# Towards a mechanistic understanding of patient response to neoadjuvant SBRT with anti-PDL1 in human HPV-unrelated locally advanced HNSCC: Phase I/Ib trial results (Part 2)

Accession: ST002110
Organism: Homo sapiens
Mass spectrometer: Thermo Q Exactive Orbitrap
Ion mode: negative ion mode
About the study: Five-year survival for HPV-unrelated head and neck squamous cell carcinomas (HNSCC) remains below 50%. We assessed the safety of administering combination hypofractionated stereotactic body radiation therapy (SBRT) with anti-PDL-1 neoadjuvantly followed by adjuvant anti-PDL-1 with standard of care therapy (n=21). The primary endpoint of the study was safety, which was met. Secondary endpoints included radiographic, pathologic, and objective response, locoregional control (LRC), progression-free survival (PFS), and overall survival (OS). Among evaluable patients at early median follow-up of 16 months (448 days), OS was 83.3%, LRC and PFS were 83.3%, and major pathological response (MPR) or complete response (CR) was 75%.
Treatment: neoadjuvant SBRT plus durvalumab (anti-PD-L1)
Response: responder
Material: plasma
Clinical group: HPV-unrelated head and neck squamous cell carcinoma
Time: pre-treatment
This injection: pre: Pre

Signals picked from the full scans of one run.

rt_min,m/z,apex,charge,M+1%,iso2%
0.64,212.839,2.4e6,-,-,-
0.64,384.718,2.4e6,-,-,-
0.64,444.674,2.2e6,-,-,-
0.64,386.715,2.1e6,-,-,-
0.64,324.762,2.1e6,-,-,-
0.64,442.677,1.9e6,-,-,-
0.64,290.775,1.6e6,-,-,-
0.64,504.629,1.5e6,-,-,-
0.64,330.753,1.4e6,-,-,-
0.64,388.712,1.2e6,-,-,-
0.64,330.801,5.3e5,-,-,-
0.64,234.868,5.0e5,-,-,-
0.64,236.865,3.4e5,-,-,-
0.64,294.824,3.1e5,-,-,-
0.64,292.827,2.5e5,-,-,-
0.64,187.876,2.2e5,-,-,-
0.64,343.995,1.3e7,1,11,2
0.64,108.901,1.9e6,-,-,-
0.64,278.830,1.5e6,-,-,-
0.64,110.898,1.3e6,-,-,-
0.64,276.832,1.1e6,-,-,-
0.64,341.999,7.9e5,1,14,-
0.64,280.827,7.3e5,-,-,-
0.64,220.870,6.8e5,-,-,-
0.64,218.873,6.6e5,-,-,-
0.64,131.045,2.7e5,-,-,-
0.64,401.953,2.7e5,-,-,-
0.65,89.023,1.6e8,1,3,1
0.65,201.037,2.5e7,-,-,-
0.65,146.982,2.3e7,1,3,32
0.65,102.955,9.4e6,-,-,-
0.65,104.952,3.4e6,-,-,-
0.65,128.034,2.7e6,1,5,-
0.65,203.020,1.1e6,-,-,-
0.65,302.874,7.3e5,-,-,-
0.65,78.917,6.3e5,-,-,-
0.65,300.877,6.3e5,-,-,-
0.65,242.918,6.2e5,-,-,-
0.65,80.915,6.2e5,-,-,-
0.65,257.075,5.9e5,-,-,-
0.65,272.929,5.6e5,-,-,-
0.65,160.914,5.2e5,-,-,-
0.65,314.893,5.1e5,-,-,-
0.65,316.890,4.9e5,-,-,-
0.65,232.889,4.9e5,-,-,-
0.65,286.861,4.3e5,-,-,-
0.65,256.934,4.2e5,-,-,-
0.65,228.902,4.0e5,-,-,-
0.65,258.931,3.3e5,-,-,-
0.65,174.930,3.0e5,-,-,-
0.65,244.915,2.9e5,-,-,-
0.65,205.017,2.8e5,-,-,-
0.65,176.927,2.4e5,-,-,-
0.65,312.903,2.3e5,-,-,-
0.65,161.993,2.1e5,-,-,-
0.66,116.971,1.1e7,1,2,35
0.66,171.026,8.4e6,1,5,-
0.66,157.011,7.0e6,1,4,-
0.66,144.966,8.8e5,-,-,-
0.66,198.975,7.0e5,-,-,-
0.66,253.030,6.7e5,-,-,-
0.66,184.959,6.0e5,-,-,-
0.66,324.921,5.6e5,-,-,-
0.66,200.053,5.3e5,-,-,-
0.66,338.937,5.3e5,-,-,-
0.66,296.973,3.7e5,-,-,-
0.66,267.072,3.6e5,-,-,-
0.66,145.998,3.6e5,-,-,-
0.66,310.989,3.5e5,-,-,-
0.66,310.906,3.3e5,-,-,-
0.66,282.958,2.8e5,-,-,-
0.66,176.009,2.2e5,-,-,-
0.66,167.020,2.4e7,1,5,-
0.66,215.032,1.5e7,-,-,-
0.66,87.007,1.4e7,1,3,-
0.66,145.061,6.2e6,1,5,-
0.66,217.029,5.0e6,1,6,-
0.66,88.039,1.7e6,-,-,-
0.66,124.006,1.2e6,-,-,-
0.66,348.966,9.3e5,-,-,-
0.66,280.978,9.2e5,-,-,-
0.66,169.011,8.7e5,-,-,-
0.66,127.050,7.4e5,-,-,-
0.66,213.049,7.4e5,-,-,-
0.66,362.982,7.0e5,-,-,-
0.66,156.027,6.6e5,-,-,-
0.66,118.050,6.5e5,-,-,-
0.66,154.995,6.1e5,-,-,-
0.66,335.034,5.6e5,-,-,-
0.66,334.950,5.5e5,-,-,-
0.66,321.018,5.5e5,-,-,-
0.66,252.947,5.3e5,-,-,-
0.66,430.969,5.1e5,-,-,-
0.66,239.015,4.9e5,-,-,-
0.66,177.039,4.9e5,-,-,-
0.66,213.017,4.0e5,-,-,-
0.66,444.985,4.0e5,-,-,-
0.66,416.953,3.9e5,-,-,-
0.66,403.021,3.8e5,-,-,-
0.66,168.017,3.5e5,-,-,-
0.66,186.037,3.5e5,-,-,-
0.66,104.034,3.4e5,-,-,-
0.66,164.956,3.3e5,-,-,-
0.66,350.963,3.3e5,-,-,-
0.66,249.024,3.2e5,-,-,-
0.66,282.975,3.2e5,-,-,-
0.66,174.087,2.7e5,-,-,-
0.66,512.972,2.5e5,-,-,-
0.66,307.002,2.5e5,-,-,-
0.66,364.940,2.5e5,-,-,-
0.66,446.943,2.4e5,-,-,-
0.66,378.956,2.3e5,-,-,-
0.66,320.935,2.2e5,-,-,-
0.66,389.005,2.2e5,-,-,-
0.66,498.957,2.2e5,-,-,-
0.67,141.016,3.3e7,1,4,1
0.67,179.055,1.1e7,1,7,1
0.67,291.007,3.5e6,1,7,-
0.67,305.023,3.2e6,1,8,-
0.67,223.019,3.2e6,1,6,-
0.67,225.061,3.0e6,1,7,24
0.67,209.004,2.6e6,-,-,-
0.67,373.010,2.5e6,1,8,-
0.67,103.039,2.4e6,-,-,-
0.67,101.023,2.3e6,-,-,-
0.67,119.034,2.0e6,-,-,-
0.67,113.023,1.9e6,1,5,-
0.67,71.012,1.8e6,-,-,-
0.67,161.044,1.8e6,1,9,-
0.67,154.061,1.6e6,1,7,-
0.67,387.026,1.6e6,1,10,-
0.67,143.034,1.4e6,-,-,-
0.67,239.077,1.2e6,-,-,-
0.67,455.014,9.4e5,-,-,-
0.67,170.042,7.2e5,-,-,-
0.67,469.029,5.9e5,-,-,-
0.67,74.023,5.7e5,-,-,-
0.67,131.034,5.4e5,-,-,-
0.67,181.070,5.3e5,-,-,-
0.67,359.119,4.7e5,-,-,-
0.67,537.017,4.7e5,-,-,-
0.67,321.080,3.9e5,-,-,-
0.67,115.050,3.8e5,-,-,-
0.67,403.000,3.8e5,-,-,-
0.67,131.081,3.7e5,-,-,-
0.67,307.065,2.9e5,-,-,-
0.67,235.008,2.8e5,-,-,-
0.67,151.060,2.5e5,-,-,-
0.67,85.028,2.5e5,-,-,-
0.67,185.042,2.4e5,-,-,-
0.67,551.032,2.4e5,-,-,-
0.67,485.003,2.2e5,-,-,-
0.67,133.049,8.6e5,-,-,-
0.67,102.055,7.0e5,-,-,-
0.67,341.109,3.2e5,-,-,-
0.67,387.114,2.4e5,-,-,-
0.68,114.055,3.5e6,-,-,-
0.68,196.058,9.6e5,-,-,-
0.68,182.042,7.9e5,-,-,-
0.68,130.086,1.2e7,1,7,-
0.68,224.061,7.6e6,2,21,-
0.68,116.070,7.5e6,1,5,-
0.68,411.130,7.0e6,-,-,-
0.68,129.054,4.4e6,1,5,-
0.68,180.066,4.1e6,-,-,-
0.68,212.002,4.0e6,1,7,-
0.68,198.074,3.3e6,1,8,-
0.68,181.991,2.9e6,-,-,-
0.68,112.050,2.6e6,-,-,-
0.68,205.061,2.5e6,2,21,-
0.68,117.054,2.3e6,-,-,-
0.68,197.031,2.2e6,1,6,15
0.68,216.033,2.0e6,-,-,-
0.68,115.039,1.8e6,-,-,-
0.68,212.090,1.6e6,-,-,-
0.68,184.058,1.6e6,-,-,-
0.68,172.990,1.6e6,1,9,-
0.68,178.050,1.5e6,-,-,-
0.68,223.082,1.4e6,1,8,-
0.68,188.985,1.4e6,-,-,-
0.68,263.104,1.3e6,-,-,-
0.68,209.066,1.2e6,-,-,-
0.68,188.001,9.4e5,1,7,-
0.68,312.109,8.5e5,-,-,-
0.68,175.024,6.9e5,-,-,-
0.68,243.062,6.4e5,-,-,-
0.68,238.077,6.3e5,-,-,-
0.68,191.107,6.1e5,-,-,-
0.68,121.028,6.1e5,-,-,-
0.68,151.039,5.2e5,-,-,-
0.68,232.059,5.1e5,-,-,-
0.68,194.045,5.0e5,-,-,-
0.68,163.060,4.9e5,-,-,-
0.68,235.072,4.6e5,-,-,-
0.68,280.078,4.3e5,-,-,-
0.68,131.070,4.3e5,-,-,-
0.68,189.091,4.1e5,-,-,-
0.68,246.075,4.0e5,-,-,-
0.68,397.150,4.0e5,1,19,-
0.68,148.043,3.7e5,-,-,-
0.68,266.062,3.4e5,-,-,-
0.68,165.041,3.0e5,-,-,-
0.68,248.054,2.9e5,-,-,-
0.68,434.115,2.9e5,-,-,-
0.68,348.065,2.9e5,-,-,-
0.68,181.050,2.8e5,-,-,-
0.68,206.068,2.8e5,-,-,-
0.68,147.065,2.7e5,-,-,-
0.68,137.023,2.6e5,-,-,-
0.68,146.081,2.5e5,-,-,-
0.68,294.094,2.5e5,-,-,-
0.68,203.001,2.3e5,-,-,-
0.68,187.097,2.3e5,-,-,-
0.69,230.996,3.4e6,1,8,4
0.69,164.071,1.6e6,1,8,-
0.69,153.018,4.9e5,-,-,-
0.69,523.001,4.7e5,1,14,-
0.69,320.997,4.4e5,-,-,-
0.69,605.004,2.2e5,1,15,-
0.70,127.000,2.2e7,1,3,1
0.70,112.984,9.3e6,1,2,1
0.70,276.992,2.5e6,1,7,2
0.70,358.995,1.9e6,1,8,-
0.70,344.979,1.5e6,1,7,-
0.70,194.988,1.4e6,-,-,-
0.70,156.990,1.1e6,1,4,7
0.70,440.998,8.4e5,1,12,-
0.70,187.006,7.9e5,1,9,-
0.70,142.974,7.2e5,-,-,-
0.70,388.984,6.8e5,1,9,-
0.70,426.982,6.6e5,-,-,-
0.70,170.118,6.5e5,-,-,-
0.70,374.969,6.2e5,-,-,-
0.70,306.981,5.7e5,1,8,8
0.70,360.953,4.5e5,-,-,-
0.70,456.972,4.4e5,1,10,-
0.70,292.966,4.1e5,-,-,-
0.70,442.956,3.7e5,-,-,-
0.70,470.987,3.7e5,1,13,-
0.70,538.975,3.3e5,1,14,-
0.70,524.959,3.2e5,-,-,-
0.70,203.082,3.0e5,1,12,-
0.70,97.039,2.8e5,-,-,-
0.70,590.988,2.3e5,-,-,-
0.71,508.985,4.6e5,-,-,-
0.71,606.962,2.3e5,-,-,-
0.72,494.970,3.7e5,1,12,-
0.72,510.943,2.7e5,1,12,-
0.72,576.973,2.1e5,-,-,-
0.74,262.976,1.5e6,-,-,-
0.74,278.950,2.4e5,-,-,-
0.75,248.960,1.1e6,-,-,-
0.75,330.964,9.6e5,1,7,-
0.75,316.948,4.8e5,-,-,-
0.75,412.967,4.6e5,1,10,-
0.75,398.951,3.4e5,-,-,-
0.75,346.937,3.0e5,-,-,-
0.75,428.940,2.4e5,-,-,-
0.75,480.954,2.4e5,1,7,-
0.77,180.972,7.4e5,1,3,-
0.79,99.005,5.3e5,-,-,-
0.79,152.977,4.3e5,-,-,-
0.79,128.958,3.8e5,-,-,-
0.79,286.937,2.7e5,-,-,-
0.79,220.965,2.3e5,-,-,-
0.80,84.989,6.8e5,-,-,-
0.80,218.949,6.2e5,1,3,-
0.80,234.924,2.8e5,-,-,-
0.81,190.954,3.7e5,-,-,-
0.83,162.959,2.3e5,-,-,-
0.86,100.998,2.6e5,-,-,-
0.87,180.066,6.5e5,1,8,-
0.88,130.086,3.5e6,1,7,1
0.88,198.074,2.1e5,1,8,-
0.93,94.979,2.3e5,-,-,-
1.02,126.904,5.5e6,-,-,-
1.02,134.893,9.2e5,-,-,-
1.02,136.890,2.9e5,-,-,-
1.03,75.007,2.6e5,-,-,-
1.06,257.079,4.8e5,-,-,-
1.09,192.110,3.0e5,-,-,-
1.12,191.107,2.3e6,-,-,-
1.12,235.097,7.9e5,1,14,-
1.12,190.099,2.4e5,-,-,-
1.25,129.054,3.8e5,1,7,-
1.25,85.003,2.5e5,-,-,-
1.25,74.023,2.3e5,-,-,-
1.36,164.071,8.1e5,1,9,-
1.48,380.714,3.5e5,-,-,-
1.64,257.079,3.1e5,1,13,-
1.65,115.050,4.3e5,-,-,-
1.65,98.023,3.8e5,-,-,-
1.72,191.107,2.2e6,1,13,-
1.72,235.097,6.8e5,-,-,-
1.72,411.129,8.4e6,1,22,-
1.72,83.024,2.8e6,1,2,-
1.72,263.104,1.9e6,1,13,-
1.72,103.013,1.4e6,1,2,2
1.72,205.061,1.2e6,2,20,-
1.72,109.039,5.7e5,1,4,-
1.72,68.013,5.5e5,-,-,-
1.72,99.019,5.3e5,-,-,-
1.72,433.111,4.2e5,-,-,-
1.72,113.034,3.9e5,-,-,-
1.72,82.028,3.6e5,-,-,-
1.72,86.023,3.5e5,-,-,-
1.72,97.039,3.0e5,-,-,-
1.72,92.024,2.6e5,-,-,-
1.73,170.118,1.7e7,1,10,-
1.73,203.082,7.7e6,1,12,-
1.73,172.990,2.2e6,1,6,-
1.73,413.145,9.8e5,1,24,-
1.73,312.823,8.7e5,-,-,-
1.73,238.106,4.6e5,-,-,-
1.73,293.103,4.1e5,-,-,-
1.73,271.070,2.8e5,-,-,-
1.73,124.050,2.2e5,-,-,-
1.73,204.066,2.2e5,-,-,-
1.73,224.061,9.4e6,2,22,-
1.73,216.033,3.0e6,-,-,-
1.73,238.077,9.5e5,2,25,-
1.73,225.059,7.4e5,2,22,-
1.73,174.055,5.4e5,-,-,-
1.73,192.066,5.3e5,-,-,-
1.73,232.059,3.0e5,2,21,-
1.73,425.156,3.0e5,-,-,-
1.73,246.075,2.6e5,-,-,-
1.73,130.065,2.4e5,-,-,-
1.74,397.150,3.3e7,1,21,3
1.74,212.002,7.1e6,1,8,4
1.74,153.018,5.3e6,1,7,-
1.74,175.024,2.6e6,1,6,-
1.74,200.038,1.3e6,-,-,-
1.74,795.308,6.9e5,1,41,14
1.74,465.137,6.0e5,1,22,-
1.74,113.023,5.5e5,-,-,-
1.74,516.223,4.6e5,1,35,-
1.74,225.069,3.9e5,2,19,-
1.74,471.187,3.4e5,1,22,-
1.74,91.029,3.3e5,-,-,-
1.74,206.942,3.0e5,-,-,-
1.74,345.155,2.7e5,-,-,-
1.74,502.208,2.2e5,1,31,-
1.75,151.039,2.4e6,1,9,-
1.75,385.169,1.2e6,1,22,5
1.75,311.666,1.1e6,2,35,-
1.75,585.165,7.6e5,-,-,-
1.75,279.124,3.8e5,-,-,-
1.75,178.066,2.7e5,-,-,-
1.75,262.620,2.7e5,-,-,-
1.75,347.077,2.3e5,-,-,-
1.75,256.155,2.2e5,-,-,-
1.75,187.006,8.3e7,1,8,4
1.75,230.996,3.6e7,1,9,5
1.75,121.028,1.3e6,1,8,-
1.75,399.166,1.3e6,1,25,5
1.75,263.628,1.3e6,2,24,-
1.75,254.623,9.1e5,2,28,-
1.75,107.048,7.5e5,-,-,-
1.75,188.006,4.6e5,-,-,-
1.75,79.955,4.2e5,-,-,-
1.75,212.979,3.3e5,-,-,-
1.76,168.988,8.9e5,-,-,-
1.76,157.086,5.4e5,1,8,-
1.76,202.987,3.7e5,-,-,-
1.76,270.171,2.2e5,-,-,-
1.76,383.153,8.9e5,1,22,-
1.76,199.006,6.4e5,-,-,-
1.76,188.971,5.3e5,-,-,-
1.76,415.197,5.3e5,1,26,-
1.76,255.631,4.6e5,2,29,-
1.77,174.955,9.5e5,-,-,-
1.77,201.022,6.0e5,1,8,-
1.77,245.012,4.3e5,-,-,-
1.77,245.049,2.8e5,-,-,-
1.77,511.291,2.6e5,-,-,-
1.78,243.033,7.4e5,-,-,-
1.78,171.102,5.9e5,1,10,-
1.78,465.249,2.4e5,1,33,-
1.78,217.017,2.3e5,-,-,-
1.78,464.301,4.8e5,1,29,-
1.78,221.081,3.4e5,-,-,-
1.78,379.140,2.9e5,1,21,-
1.79,240.978,1.8e6,1,7,-
1.79,171.044,9.9e5,1,11,-
1.79,259.028,7.2e5,1,10,4
1.79,309.134,3.6e5,1,18,-
1.79,159.102,3.5e5,1,8,-
1.79,482.218,3.5e5,1,32,-
1.79,193.035,2.1e5,-,-,-
1.80,214.144,4.2e5,1,11,-
1.80,381.155,6.9e6,1,20,3
1.80,262.160,1.4e6,1,20,-
1.80,185.117,5.8e5,1,12,-
1.80,306.150,4.4e5,1,22,-
1.80,175.024,4.1e5,-,-,-
1.81,221.118,2.6e7,1,14,1
1.81,177.127,1.9e7,1,13,-
1.81,133.065,8.1e6,1,10,-
1.81,367.158,5.4e6,1,20,4
